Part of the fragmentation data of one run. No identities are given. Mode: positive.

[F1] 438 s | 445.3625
dominant (> 50 %):
165.070,427.350
major (15–50 %):
205.106,428.356
minor (4–15 %):
95.056,149.073,159.093,166.070,177.070,179.084,191.085,203.087,206.109,219.120,289.204,345.267
trace (≤ 4 %):
83.054,97.072,110.076,111.087,137.070,137.106,163.089,175.089,189.069,189.108,199.089,201.109,204.095,231.119,275.263,315.217,331.253,377.257,409.339,429.352

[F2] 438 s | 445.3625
dominant (> 50 %):
165.069,427.351
major (15–50 %):
149.073,166.073,191.089,428.357
minor (4–15 %):
81.039,95.057,98.956,109.074,111.089,119.058,124.995,135.092,137.068,150.074,163.093,165.031,173.072,173.111,177.069,189.068,203.088,203.160,205.102,219.121,245.141,247.224,315.223,345.267,399.314,399.349,409.336,412.323,429.355,445.369

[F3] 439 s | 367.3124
dominant (> 50 %):
296.322
major (15–50 %):
81.041,95.056,97.071,111.090,135.093,282.303,289.278,297.320,305.266,365.329
minor (4–15 %):
79.021,85.034,93.037,109.072,114.078,121.074,123.092,149.109,163.126,203.102,206.185,224.114,250.171,283.311,290.280,297.196,298.326,304.259,307.288,326.256,338.343,347.295,365.166,365.199,365.293

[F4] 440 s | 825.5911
dominant (> 50 %):
445.288
major (15–50 %):
403.276,446.289
minor (4–15 %):
385.259,404.277,447.294
trace (≤ 4 %):
386.266,399.313,400.323,401.257,405.277,443.274,566.555,567.556,823.579

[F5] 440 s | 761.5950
dominant (> 50 %):
403.275
major (15–50 %):
381.290,404.279
minor (4–15 %):
377.261,378.260,401.259,405.282
trace (≤ 4 %):
382.292

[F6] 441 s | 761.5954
dominant (> 50 %):
403.275
major (15–50 %):
404.279
minor (4–15 %):
381.289,401.258,405.284
trace (≤ 4 %):
377.257,378.260,382.292

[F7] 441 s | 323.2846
dominant (> 50 %):
113.033,321.269,323.284
major (15–50 %):
81.038,83.055,87.014,95.019,109.074
minor (4–15 %):
79.022,81.002,84.997,85.069,93.040,95.055,97.036,97.071,107.059,114.035,119.059,123.089,125.109,133.077,135.093,145.076,147.093,151.127,163.089,245.222,263.106,279.223,287.269,303.263
trace (≤ 4 %):
88.015,96.021,136.090,161.103

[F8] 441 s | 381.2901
dominant (> 50 %):
113.032,303.257,381.289
major (15–50 %):
81.002,95.019,304.260,321.271,322.274
minor (4–15 %):
81.039,83.055,87.014,95.055,107.022,114.037,118.059,131.061,207.157,221.174,239.183,247.226
trace (≤ 4 %):
93.039,107.057,117.048,121.074,123.089,135.093,137.109,149.106,161.109,173.112,181.102,209.065,285.243,323.282,337.279,379.274

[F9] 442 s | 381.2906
dominant (> 50 %):
303.257,381.289
major (15–50 %):
95.020,113.033,304.260,321.268
minor (4–15 %):
81.002,87.013,95.057,239.185,247.225,285.244,322.272
trace (≤ 4 %):
81.038,83.054,96.022,107.022,109.074,114.034,118.062,119.058,121.075,131.060,133.076,135.055,135.092,137.109,145.078,147.093,159.095,195.119,207.160,221.174,221.212,225.169,363.282

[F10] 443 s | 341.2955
dominant (> 50 %):
81.038,83.054,95.056,97.072,109.074
major (15–50 %):
111.089,123.091,137.109,263.260,281.271
minor (4–15 %):
85.070,96.060,110.077,124.096,125.106,151.127,165.143,282.272,323.285,341.291
trace (≤ 4 %):
82.042,84.057,98.075,99.089,101.031,138.111,139.125,167.159,179.159,193.175,207.191,227.219,264.264,299.281,324.284

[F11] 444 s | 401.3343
dominant (> 50 %):
137.035
major (15–50 %):
177.070
minor (4–15 %):
138.039,151.053,163.055,191.088,401.335
trace (≤ 4 %):
97.072,111.089,124.996,165.071,178.072,193.103,275.187

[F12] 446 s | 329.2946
dominant (> 50 %):
247.227,265.239,311.283
major (15–50 %):
121.075,135.093,266.242,312.287
minor (4–15 %):
81.038,83.054,85.071,93.040,95.056,97.036,97.072,107.058,109.074,111.053,111.090,123.090,125.071,125.106,139.088,149.110,163.126,165.141,177.144,191.161,248.230
trace (≤ 4 %):
137.108,151.126,153.106,157.100,167.122,205.177,213.167,313.290

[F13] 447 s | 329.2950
dominant (> 50 %):
247.227,265.239,311.283
major (15–50 %):
121.075,135.092,149.109,266.242,312.287
minor (4–15 %):
81.039,83.055,85.070,95.056,97.036,97.072,107.058,109.073,111.053,111.090,123.091,125.071,137.108,139.088,153.105,163.127,177.143,191.160,248.231
trace (≤ 4 %):
79.023,93.040,125.107,143.082,151.126,165.144,167.120,181.139,209.173

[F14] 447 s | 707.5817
dominant (> 50 %):
351.278,379.274
major (15–50 %):
380.278
minor (4–15 %):
352.282,381.286
trace (≤ 4 %):
353.286,377.260

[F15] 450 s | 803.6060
dominant (> 50 %):
447.303
major (15–50 %):
379.274,448.306
minor (4–15 %):
380.277,449.310
trace (≤ 4 %):
375.241,443.269

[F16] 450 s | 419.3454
dominant (> 50 %):
137.035,177.071
major (15–50 %):
163.053,191.088
minor (4–15 %):
138.039,178.074,192.091,205.104,401.334,419.346
trace (≤ 4 %):
151.052,164.056,402.333,417.330

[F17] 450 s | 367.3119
dominant (> 50 %):
81.038,121.074,135.092
major (15–50 %):
83.054,93.039,95.056,97.072,109.072,123.090,137.109,149.109,289.276,296.319,305.270,307.287,365.298,367.308
minor (4–15 %):
79.021,85.034,87.014,105.042,107.056,110.073,111.054,111.088,119.061,133.074,151.124,163.128,165.142,177.140,179.159,205.178,207.194,290.279,306.274

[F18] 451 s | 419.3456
dominant (> 50 %):
137.035,177.071
major (15–50 %):
163.054,191.088
minor (4–15 %):
138.039,178.075,192.091,273.208,401.333,417.325,419.344
trace (≤ 4 %):
121.039,149.074,164.058,205.107,255.198,402.334

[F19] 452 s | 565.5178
dominant (> 50 %):
265.239
major (15–50 %):
135.092,247.227,266.243,283.250
minor (4–15 %):
81.038,83.054,85.070,95.056,97.072,109.073,111.090,121.075,129.066,139.088,140.044,149.109,153.104,163.127,167.122,177.142,181.139,191.161,195.158,213.166,248.232,284.254,529.498,530.498,547.507,563.427
trace (≤ 4 %):
107.058,115.050,123.091,137.108,199.151

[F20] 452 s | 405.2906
dominant (> 50 %):
405.291
major (15–50 %):
403.276

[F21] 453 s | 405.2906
dominant (> 50 %):
405.291
major (15–50 %):
403.276
trace (≤ 4 %):
124.994

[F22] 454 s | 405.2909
dominant (> 50 %):
405.291
major (15–50 %):
403.275

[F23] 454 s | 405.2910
dominant (> 50 %):
405.291
minor (4–15 %):
403.276
trace (≤ 4 %):
124.996

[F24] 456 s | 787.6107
dominant (> 50 %):
405.291
major (15–50 %):
403.275,406.294
minor (4–15 %):
404.279,407.299
trace (≤ 4 %):
401.259

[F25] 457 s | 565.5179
dominant (> 50 %):
265.239,283.251
major (15–50 %):
247.227,266.242,284.255
minor (4–15 %):
81.039,83.055,85.070,95.056,97.072,109.074,121.075,123.091,135.093,149.110,153.104,163.126,171.118,181.138,185.132,199.152,213.167,227.183,529.497,530.497,547.505,548.517,563.427
trace (≤ 4 %):
97.036,107.057,111.089,139.090,143.083,167.122,195.156,267.247

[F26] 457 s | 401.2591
dominant (> 50 %):
401.260
trace (≤ 4 %):
109.074,121.074,123.093,124.996,135.089,137.033,147.094,159.095,177.071,189.148,196.080,197.058,253.092,294.189,305.231,305.257,305.277,323.284,343.255,381.298,383.327,384.323,384.982,399.158,399.193,399.249,399.313,399.361

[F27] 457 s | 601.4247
dominant (> 50 %):
221.137,601.425
major (15–50 %):
145.077,165.069,222.138,339.214,583.416
minor (4–15 %):
81.038,107.058,119.059,133.078,135.055,147.057,157.079,159.094,163.092,169.077,171.097,181.104,187.131,203.123,223.135,247.153,286.182,287.190,299.191,340.229,352.230,367.253,440.290,491.348,520.349,521.352,584.413,598.450,599.415

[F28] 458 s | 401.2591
dominant (> 50 %):
401.261
trace (≤ 4 %):
95.060,104.025,107.055,116.050,121.035,124.996,128.034,131.068,137.039,143.061,163.126,165.030,169.080,175.130,177.107,182.149,185.943,188.124,191.085,195.080,248.156,251.124,306.272,316.159,321.201,323.281,324.269,353.954,381.304,383.326,384.329,399.207,399.269,399.309,399.346

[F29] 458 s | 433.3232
dominant (> 50 %):
433.324
major (15–50 %):
151.052,414.346
minor (4–15 %):
150.046,415.358,431.312,431.351
trace (≤ 4 %):
81.037,86.064,95.054,109.072,127.071,137.032,140.993,150.073,152.052,153.054,156.084,161.118,164.063,175.053,191.085,191.160,199.076,235.075,279.216,310.213,329.232,333.229,386.358,406.367,413.332,416.347,431.159,431.233,431.262

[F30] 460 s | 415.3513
dominant (> 50 %):
151.053
major (15–50 %):
191.088
minor (4–15 %):
111.089,152.056,177.073,192.091,205.104,415.350
trace (≤ 4 %):
95.057,123.055,125.107,161.111,165.068,273.208

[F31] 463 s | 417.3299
dominant (> 50 %):
273.208,417.330
major (15–50 %):
151.053,161.111,255.198,274.211
minor (4–15 %):
107.058,109.073,121.073,147.094,159.096,162.113,173.113,191.087,256.195,397.335,415.290,415.346
trace (≤ 4 %):
105.043,115.051,120.050,125.072,129.043,149.075,152.056,178.069,191.160,200.135,206.109,228.172,257.213,355.932,374.367,401.334,415.210,415.319

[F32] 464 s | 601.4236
dominant (> 50 %):
221.137
major (15–50 %):
145.077,147.056,165.069,203.124,222.140,583.415,584.412,601.424
minor (4–15 %):
119.062,133.076,135.055,137.071,149.072,157.079,159.094,163.089,166.070,171.095,173.112,181.101,185.113,209.136,219.122,233.140,299.188,301.202,325.203,340.229,367.255,391.260,440.282,491.342,520.350,521.356,599.406

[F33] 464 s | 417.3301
dominant (> 50 %):
151.052,273.208,417.329
major (15–50 %):
152.057,161.111,191.087,255.195
minor (4–15 %):
95.056,97.036,107.058,137.035,149.108,159.096,164.093,165.071,177.071,215.162,271.192,274.213,415.342
trace (≤ 4 %):
80.019,109.037,123.091,141.170,145.076,150.923,156.990,175.052,205.101,256.191,275.210,277.240,397.339,398.346,399.321,415.093

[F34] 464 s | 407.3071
dominant (> 50 %):
407.307
minor (4–15 %):
405.290
trace (≤ 4 %):
81.040,83.053,107.057,109.076,111.093,123.096,133.078,135.093,137.036,137.109,147.099,151.052,157.080,159.092,161.108,163.124,165.060,173.112,183.018,189.133,194.070,201.145,211.120,217.175,237.095,253.178,261.204,267.106,337.282,339.214,363.199,370.190,390.349,405.145

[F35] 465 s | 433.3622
dominant (> 50 %):
151.053
major (15–50 %):
191.087
minor (4–15 %):
152.056,205.105
trace (≤ 4 %):
123.054,177.071,192.091,415.345,431.253

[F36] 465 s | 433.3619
dominant (> 50 %):
151.052
major (15–50 %):
191.087
minor (4–15 %):
152.056,205.103,415.350
trace (≤ 4 %):
177.071,192.091,431.249,433.359

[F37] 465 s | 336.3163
dominant (> 50 %):
336.316
minor (4–15 %):
83.054,97.073,263.222,334.300
trace (≤ 4 %):
81.001,81.038,84.992,86.030,93.041,95.055,100.048,111.053,111.090,121.035,122.032,123.051,125.108,128.080,149.070,149.106,153.101,168.047,198.164,222.159,236.197,245.207,252.213,266.234,268.282,273.137,277.240,280.253,318.307,321.302,321.337

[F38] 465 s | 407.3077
dominant (> 50 %):
407.308
major (15–50 %):
405.291
trace (≤ 4 %):
81.037,95.058,109.072,110.079,121.077,123.093,132.043,135.097,137.110,149.108,151.053,161.111,177.143,183.026,185.113,186.110,189.146,205.066,213.144,227.158,229.187,257.212,258.208,261.205,262.135,270.218,275.148,285.245,338.284,351.292,365.314,367.330,405.198,405.373

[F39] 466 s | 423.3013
dominant (> 50 %):
423.302
minor (4–15 %):
109.074,123.091,135.093,137.108,149.112,183.021,215.164
trace (≤ 4 %):
95.056,98.954,110.076,111.089,119.057,123.019,133.075,145.078,154.985,161.110,167.054,175.128,179.085,187.131,201.144,203.159,216.897,243.197,272.238,285.247,299.257,339.295,363.282,407.364,421.183,421.233,421.317,421.339

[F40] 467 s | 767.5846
dominant (> 50 %):
357.269
major (15–50 %):
358.273
minor (4–15 %):
161.111,163.127,201.142,221.136,339.256,423.304,713.557,731.565,732.568,749.571
trace (≤ 4 %):
133.076,135.091,149.109,195.119,215.166,243.193,247.155,261.173,263.184,275.184,321.244,340.261,375.281,405.289,714.549,715.553,750.573

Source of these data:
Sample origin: Homo sapiens
Acquired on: maXis
Sample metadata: treatment: storage in 100% ethanol; material: feces on swab
Title: 20200205 FecalKit LCMS Evaluation
